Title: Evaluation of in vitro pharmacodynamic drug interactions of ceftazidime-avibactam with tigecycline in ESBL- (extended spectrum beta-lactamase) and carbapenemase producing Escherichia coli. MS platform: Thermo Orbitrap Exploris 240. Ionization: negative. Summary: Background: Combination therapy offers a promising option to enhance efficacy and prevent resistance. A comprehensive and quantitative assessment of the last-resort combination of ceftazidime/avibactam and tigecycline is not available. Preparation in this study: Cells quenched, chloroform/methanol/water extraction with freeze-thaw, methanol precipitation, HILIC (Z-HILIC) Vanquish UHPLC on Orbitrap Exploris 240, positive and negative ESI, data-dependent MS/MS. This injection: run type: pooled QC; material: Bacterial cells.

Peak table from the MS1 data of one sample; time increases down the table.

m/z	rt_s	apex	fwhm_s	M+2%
356.1721	88	5.8e5	4	-
467.1415	88	4.7e5	6	-
138.0674	88	4.4e5	12	-
431.2113	88	3.8e5	6	-
323.1689	88	3.3e5	7	-
389.1644	88	2.8e5	4	-
134.0725	88	2.6e5	6	-
674.4687	88	2.4e5	17	-
307.1592	88	2.1e5	4	-
321.1745	88	1.8e5	4	-
233.1548	88	1.8e5	5	-
98.0248	88	1.6e5	18	-
298.0250	88	1.6e5	4	-
119.0252	88	1.1e5	9	-
499.2373	89	3.2e5	4	-
73.2947	89	2.4e5	4	-
391.1534	89	1.9e5	5	-
609.3407	89	1.9e5	3	-
72.9932	89	1.7e5	22	-
339.1639	89	1.5e5	9	-
192.1157	89	1.5e5	4	-
603.3538	89	9.8e4	3	-
586.3752	89	7.7e4	4	-
271.2281	89	4.1e5	9	-
144.0569	89	3.5e5	9	-
191.1080	89	3.3e5	4	-
169.0522	89	3.1e5	4	-
189.0784	89	3.0e5	3	-
110.0361	89	2.7e5	14	-
162.0787	89	2.7e5	16	-
202.0736	89	2.3e5	16	-
146.0725	89	2.3e5	4	-
160.0631	89	2.2e5	12	-
117.9288	89	2.2e5	21	-
190.0736	89	2.2e5	16	-
201.0896	89	2.1e5	5	-
162.0675	89	2.1e5	5	-
106.0263	89	2.0e5	8	-
187.0628	89	1.9e5	8	-
430.2354	89	1.9e5	2	-
142.0412	89	1.7e5	14	-
80.0255	89	1.7e5	9	-
228.0893	89	1.6e5	5	-
165.0784	89	1.5e5	17	-
164.0468	89	1.4e5	12	-
201.0784	89	1.4e5	12	-
158.0725	89	1.3e5	14	-
241.0845	89	1.2e5	12	-
189.0896	89	1.1e5	4	-
91.0302	90	1.8e6	9	-
157.0522	90	1.5e6	2	-
186.0787	90	1.4e6	3	-
131.0365	90	1.3e6	2	-
171.0679	90	1.2e6	3	9
120.0568	90	1.2e6	9	-
132.0569	90	1.2e6	9	11
163.0627	90	1.1e6	8	-
172.0631	90	1.1e6	3	-
159.0678	90	9.9e5	9	-
213.0896	90	9.8e5	5	-
147.0678	90	8.5e5	9	-
225.0896	90	7.8e5	4	-
198.0787	90	7.4e5	5	-
82.0411	90	5.3e5	16	-
184.0631	90	5.0e5	6	-
252.1006	90	4.9e5	4	-
82.0299	90	4.8e5	9	-
237.0896	90	4.7e5	4	-
161.0835	90	3.9e5	6	-
210.0787	90	3.9e5	2	-
173.0835	90	3.9e5	7	-
205.0733	90	3.8e5	6	-
227.1053	90	3.7e5	6	-
188.0944	90	3.3e5	4	-
196.0631	90	3.3e5	7	-
177.0783	90	3.3e5	4	-
269.2124	90	3.3e5	8	-
211.0740	90	3.0e5	5	-
185.0836	90	3.0e5	4	-
174.0787	90	3.0e5	5	-
183.0679	90	2.9e5	4	-
239.1053	90	2.8e5	5	-
199.0739	90	2.4e5	11	-
223.0740	90	2.3e5	6	-
266.1161	90	2.3e5	5	-
264.1005	90	2.3e5	5	-
204.0893	90	2.1e5	4	-
182.0474	90	2.1e5	2	-
216.0892	90	2.1e5	5	-
251.1052	90	2.0e5	4	-
108.0568	90	2.0e5	9	-
279.1116	90	2.0e5	7	-
278.1161	90	2.0e5	4	-
173.0471	90	1.9e5	11	-
156.0569	90	1.9e5	9	-
214.0737	90	1.9e5	9	-
224.0944	90	1.9e5	5	-
240.1006	90	1.8e5	7	-
243.1001	90	1.8e5	4	-
229.0844	90	1.8e5	4	-
226.0848	90	1.6e5	14	-
238.0850	90	1.5e5	2	-
283.1377	90	1.4e5	7	-
250.0848	90	1.4e5	4	-
291.1114	90	1.4e5	6	-
188.0580	90	1.3e5	17	-
227.0691	90	1.3e5	6	-
191.0941	90	1.3e5	14	-
293.1273	90	1.3e5	11	-
293.1960	90	1.1e5	3	-
281.1760	90	1.1e5	7	-
214.1100	90	1.1e5	4	-
253.1210	90	1.1e5	14	-
176.0944	90	1.1e5	13	-
276.1005	90	1.1e5	4	-
282.1111	90	1.0e5	3	-
119.0616	90	9.6e4	17	-
199.0628	90	9.1e4	4	-
309.1707	91	1.9e6	7	-
309.1534	91	3.5e5	7	-
155.1080	91	3.3e5	4	-
215.1052	91	1.5e5	7	-
305.1271	91	1.3e5	5	-
197.1185	91	8.5e4	5	-
101.0609	91	2.1e6	6	-
313.2388	91	1.5e5	7	-
87.0088	91	1.2e5	23	-
267.1969	91	1.2e5	6	-
88.0041	91	7.0e4	16	-
243.1967	92	5.1e5	4	-
270.2077	92	2.3e5	4	-
345.1016	92	1.6e5	2	-
686.9724	93	4.4e5	20	-
295.1376	93	3.4e5	6	-
699.4787	93	2.3e5	20	-
325.1481	93	2.2e5	4	-
168.1032	93	2.0e5	2	-
672.9570	93	1.9e5	20	-
241.1812	93	1.7e5	6	-
341.2703	93	1.3e5	7	-
197.1549	93	1.2e5	10	-
269.0855	93	1.2e5	3	-
121.0297	93	1.2e5	2	-
185.1185	93	8.9e5	4	-
90.0099	93	6.9e5	4	-
99.0201	93	5.8e5	6	-
673.9645	93	4.4e5	20	-
701.9955	93	4.0e5	21	-
715.0035	93	3.5e5	14	-
694.9883	93	2.2e5	9	-
707.9955	93	1.4e5	7	-
728.0123	93	8.5e4	4	-
62.9855	93	7.2e4	5	-
236.0965	94	1.9e6	3	5
116.9287	94	1.9e6	20	-
239.1291	94	8.6e5	4	-
787.5491	94	7.7e5	4	-
687.9801	94	6.2e5	20	-
249.1532	94	5.7e5	3	-
195.1393	94	3.1e5	4	-
295.1552	94	2.7e5	4	-
291.1640	94	2.2e5	4	-
281.1431	94	2.1e5	3	-
281.1219	94	1.8e5	4	-
305.1795	94	1.7e5	5	-
141.0923	94	1.6e5	6	-
349.1330	94	1.3e5	2	-
311.1326	94	1.2e5	4	-
79.9438	94	1.8e6	2	-
83.0585	94	1.7e6	2	-
255.1240	94	1.6e6	4	-
705.4707	94	1.3e6	3	-
731.4864	94	8.6e5	3	-
341.1796	94	8.2e5	2	-
707.4869	94	7.2e5	2	-
82.8345	94	5.6e5	3	-
771.5178	94	5.5e5	4	-
83.1699	94	5.4e5	2	-
83.0580	94	4.9e5	4	-
743.4868	94	4.8e5	3	-
85.9491	94	4.3e5	2	-
279.1603	94	3.9e5	4	-
355.1954	94	3.7e5	4	-
277.1446	94	3.3e5	4	-
205.1600	94	2.4e5	19	-
82.9460	94	2.2e5	2	-
247.1376	94	1.5e5	2	-
86.0606	94	1.5e5	2	-
200.9996	95	1.5e6	2	-
327.1639	95	1.1e6	2	-
665.4398	95	9.4e5	3	-
845.6574	95	9.3e5	2	-
763.5129	95	7.7e5	2	-
789.5286	95	6.6e5	2	-
285.1345	95	4.5e5	3	-
679.4550	95	3.6e5	3	-
229.1811	95	3.0e5	6	-
321.2109	95	2.8e5	3	-
235.0978	95	1.5e5	6	-
269.1396	96	2.1e6	3	-
